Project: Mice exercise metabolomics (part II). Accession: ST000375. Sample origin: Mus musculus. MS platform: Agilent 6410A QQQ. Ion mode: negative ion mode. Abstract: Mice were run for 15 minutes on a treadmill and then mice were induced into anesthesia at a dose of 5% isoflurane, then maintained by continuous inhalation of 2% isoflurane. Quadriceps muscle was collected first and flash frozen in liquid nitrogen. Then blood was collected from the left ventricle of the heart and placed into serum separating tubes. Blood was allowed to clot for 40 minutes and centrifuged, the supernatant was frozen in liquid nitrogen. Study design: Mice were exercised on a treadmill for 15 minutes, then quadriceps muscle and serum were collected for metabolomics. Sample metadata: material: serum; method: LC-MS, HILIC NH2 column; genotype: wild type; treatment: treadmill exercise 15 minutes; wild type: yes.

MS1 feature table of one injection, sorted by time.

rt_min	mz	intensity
10.73	149.045	2.2e3
10.73	205.017	9.9e2
10.73	198.967	9.3e2
10.73	118.970	8.5e2
10.75	176.984	3.1e3
10.75	256.851	1.8e3
10.75	250.834	1.0e3
10.75	227.203	9.2e2
10.77	116.970	2.4e3
10.77	258.848	1.8e3
10.77	232.925	1.5e3
10.77	335.080	8.2e2
10.78	152.939	1.8e3
10.78	188.940	1.7e3
10.78	199.805	1.5e3
10.78	154.947	1.5e3
10.78	200.890	1.4e3
10.78	115.077	1.2e3
10.78	238.886	1.0e3
10.78	241.218	8.3e2
10.80	122.968	1.3e3
10.82	198.893	1.9e3
10.82	268.803	1.3e3
10.82	246.899	1.1e3
10.82	223.020	1.0e3
10.82	180.930	9.7e2
10.83	92.929	3.3e3
10.83	181.021	2.0e3
10.83	152.884	1.9e3
10.83	154.945	1.8e3
10.83	469.101	1.8e3
10.83	230.987	1.0e3
10.83	250.837	9.2e2
10.83	880.023	8.4e2
10.85	249.036	2.7e3
10.85	150.887	1.6e3
10.87	208.934	1.4e3
10.87	231.063	8.3e2
10.88	142.021	1.3e3
10.88	131.083	1.2e3
